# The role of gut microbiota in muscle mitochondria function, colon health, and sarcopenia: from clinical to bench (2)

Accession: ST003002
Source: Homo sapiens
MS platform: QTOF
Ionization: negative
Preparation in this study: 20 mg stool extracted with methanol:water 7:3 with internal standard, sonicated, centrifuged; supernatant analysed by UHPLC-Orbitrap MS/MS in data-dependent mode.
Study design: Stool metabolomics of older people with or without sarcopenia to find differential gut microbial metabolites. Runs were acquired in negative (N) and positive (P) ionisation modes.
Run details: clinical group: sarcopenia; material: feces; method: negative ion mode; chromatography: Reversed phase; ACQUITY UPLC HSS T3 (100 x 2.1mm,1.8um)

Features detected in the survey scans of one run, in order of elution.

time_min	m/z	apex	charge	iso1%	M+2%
2.34	265.155	4.3e2	-	-	-
2.35	139.041	5.3e2	-	-	-
2.36	206.046	1.1e3	-	-	-
2.36	388.171	8.0e2	-	-	-
2.36	146.025	6.0e2	-	-	-
2.36	374.156	4.5e2	-	-	-
2.36	501.230	4.1e2	-	-	-
2.36	983.989	3.3e2	-	-	-
2.37	144.046	6.7e2	-	-	-
2.37	232.975	4.8e2	-	-	-
2.37	207.108	4.2e2	-	-	-
2.37	121.082	3.1e2	-	-	-
2.37	186.883	2.9e2	-	-	-
2.37	345.112	4.8e2	-	-	-
2.38	272.059	8.5e2	-	-	-
2.38	116.051	7.7e2	-	-	-
2.38	195.772	4.4e2	-	-	-
2.38	323.032	3.6e2	-	-	-
2.38	115.040	3.3e2	-	-	-
2.39	137.024	1.0e3	-	-	-
2.39	330.166	9.1e2	-	-	-
2.39	158.061	4.2e2	-	-	-
2.40	229.155	7.1e2	-	-	-
2.41	138.056	1.2e3	-	-	-
2.41	198.907	5.2e2	-	-	-
2.41	101.061	4.7e2	-	-	-
2.41	227.903	2.7e2	-	-	-
2.42	166.866	3.8e2	-	-	-
2.42	257.931	3.3e2	-	-	-
2.42	131.071	1.2e3	-	-	-
2.42	279.099	6.7e2	-	-	-
2.43	187.061	3.7e2	-	-	-
2.44	189.076	4.4e2	-	-	-
2.46	124.891	3.2e2	-	-	-
2.46	121.924	2.8e2	-	-	-
2.47	247.108	5.9e2	-	-	-
2.48	246.992	4.7e2	-	-	-
2.48	535.181	3.8e2	-	-	-
2.49	181.051	5.5e2	-	-	-
2.49	179.058	4.6e2	-	-	-
2.50	99.045	3.9e2	-	-	-
2.50	254.949	3.3e2	-	-	-
2.51	186.882	3.6e2	-	-	-
2.52	357.082	1.2e3	-	-	-
2.52	241.071	6.4e2	-	-	-
2.52	367.012	4.9e2	-	-	-
2.52	269.933	4.2e2	-	-	-
2.52	360.139	3.3e2	-	-	-
2.52	267.936	8.5e2	-	-	-
2.52	97.066	3.3e2	-	-	-
2.53	201.026	3.2e2	-	-	-
2.53	151.040	3.2e2	-	-	-
2.54	188.036	1.3e3	-	-	-
2.54	190.054	5.4e2	-	-	-
2.54	307.893	4.5e2	-	-	-
2.55	293.896	1.2e3	-	-	-
2.55	93.035	1.0e3	-	-	-
2.55	329.870	7.7e2	-	-	-
2.55	329.855	5.0e2	-	-	-
2.55	139.040	3.5e2	-	-	-
2.56	165.020	1.4e3	-	-	-
2.56	211.934	3.8e2	-	-	-
2.56	186.856	3.4e2	-	-	-
2.57	293.100	4.4e2	-	-	-
2.57	221.068	4.0e2	-	-	-
2.57	393.893	3.6e2	-	-	-
2.57	1036.991	3.2e2	-	-	-
2.57	955.967	3.0e2	-	-	-
2.57	101.061	5.3e2	-	-	-
2.59	324.023	9.2e2	-	-	-
2.59	186.882	4.7e2	-	-	-
2.60	195.069	5.3e2	-	-	-
2.60	203.832	2.8e2	-	-	-
2.61	185.875	4.0e2	-	-	-
2.62	243.171	6.0e2	-	-	-
2.62	189.076	5.0e2	-	-	-
2.62	194.955	3.0e2	-	-	-
2.62	301.165	1.4e3	-	-	-
2.62	983.989	3.0e2	-	-	-
2.63	394.161	7.1e2	-	-	-
2.63	716.282	4.3e2	-	-	-
2.63	214.880	3.6e2	-	-	-
2.63	216.908	2.4e2	-	-	-
2.64	293.114	1.0e3	-	-	-
2.65	254.949	3.8e2	-	-	-
2.67	194.928	1.1e3	-	-	-
2.67	161.082	6.0e2	-	-	-
2.68	255.935	4.0e2	-	-	-
2.68	286.002	3.7e2	-	-	-
2.69	319.925	8.4e2	-	-	-
2.69	317.928	7.5e2	-	-	-
2.69	299.961	3.8e2	-	-	-
2.69	201.025	3.4e2	-	-	-
2.70	293.150	6.1e2	-	-	-
2.71	225.043	6.4e2	-	-	-
2.71	159.066	3.2e2	-	-	-
2.72	331.106	6.9e2	-	-	-
2.72	317.111	4.4e2	-	-	-
2.72	211.109	4.3e2	-	-	-
2.72	187.098	4.8e2	-	-	-
